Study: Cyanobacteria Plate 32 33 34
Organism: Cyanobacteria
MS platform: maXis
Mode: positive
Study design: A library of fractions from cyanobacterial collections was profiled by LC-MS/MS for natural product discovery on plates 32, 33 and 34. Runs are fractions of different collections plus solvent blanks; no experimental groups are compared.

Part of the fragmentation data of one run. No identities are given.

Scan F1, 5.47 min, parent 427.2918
427.2889 209
342.2448 300
341.2432 622
315.2109 245
314.2099 405
296.1967 271
229.1633 129
228.1592 303
201.1676 391
201.1237 275
200.1648 999
195.1194 329
194.1174 904
183.1106 203
182.1558 156
173.1273 254
135.0996 145
134.0962 900

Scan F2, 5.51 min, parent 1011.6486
1011.6487 110
883.5761 27
882.5710 41
739.4838 27
738.4744 97
686.4494 44
588.3833 147
587.3809 271
425.2788 54
361.2164 30
326.2067 188
275.1842 186
274.1802 999
247.1909 37
246.1857 119
197.1285 55
130.0859 51
100.1117 134

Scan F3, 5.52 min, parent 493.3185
493.3191 999
473.3387 13
421.2220 12
382.1938 8
381.1902 46
287.1476 12
259.1157 18
243.1215 29
232.0931 8
215.0899 10
200.1022 16
199.0952 11
171.0630 43
155.0685 40
142.0609 13
127.0372 24
112.0491 10
111.0421 8

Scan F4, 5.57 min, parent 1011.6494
1011.6451 170
882.5577 46
739.4793 51
738.4722 91
686.4446 36
589.3934 34
588.3859 108
587.3790 377
361.2162 55
326.2079 151
314.2079 42
275.1844 196
274.1802 999
247.1884 46
246.1853 127
197.1278 83
130.0850 122
100.1118 107

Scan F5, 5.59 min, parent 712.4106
712.4125 36
510.3412 28
509.3413 248
508.3394 966
451.2421 23
381.2400 46
354.2451 37
353.2462 74
325.2492 62
268.1534 20
210.1476 21
197.1366 118
196.1339 999
187.1187 36
186.1128 322
140.1064 27

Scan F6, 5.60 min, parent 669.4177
669.4188 999
468.3062 184
461.2850 30
460.2715 29
443.2573 29
331.2090 34
313.2088 46
134.0951 39
131.0854 59
114.0880 44

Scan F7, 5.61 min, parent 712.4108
712.4061 46
510.3430 61
509.3409 242
508.3397 772
451.7468 42
451.2417 28
443.2511 28
395.2543 40
381.2382 52
353.2421 93
326.2491 26
325.2502 83
210.1503 31
197.1362 165
196.1334 999
187.1167 39
186.1124 295
158.1156 25

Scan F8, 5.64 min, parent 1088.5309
1088.5261 238
848.4013 34
847.4100 67
846.4082 143
845.4072 402
750.3591 45
629.2655 47
628.3033 34
571.2838 31
267.1158 32
246.1447 41
245.1373 293
244.1337 999
185.1250 48
158.0961 31

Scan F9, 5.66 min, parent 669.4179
669.4192 999
666.4742 112
652.4679 51
638.4532 57
469.3021 70
468.3073 91
396.2719 79
361.2324 127
355.2271 55
271.9987 46
242.1403 98
214.1750 61
173.1307 65
155.0641 50
142.0841 93
138.0363 55
134.0970 93
121.0963 74

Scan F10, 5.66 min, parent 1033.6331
1033.6317 999
902.5406 66
540.3190 56
539.3064 93
405.2592 114
387.2264 122
373.2121 81
274.1780 92
226.1414 95
212.1284 55
198.1476 66
134.0943 110

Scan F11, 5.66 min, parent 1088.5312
1088.5330 111
848.3973 46
847.4232 50
846.4041 175
845.4067 257
571.2891 36
443.7458 51
267.1133 33
246.1403 29
245.1381 241
244.1341 999
241.1269 45
231.1452 39

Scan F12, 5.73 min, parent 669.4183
669.4184 999
667.4641 50
666.4685 45
469.3269 83
468.3129 121
361.2352 70
225.1518 49
142.0871 157
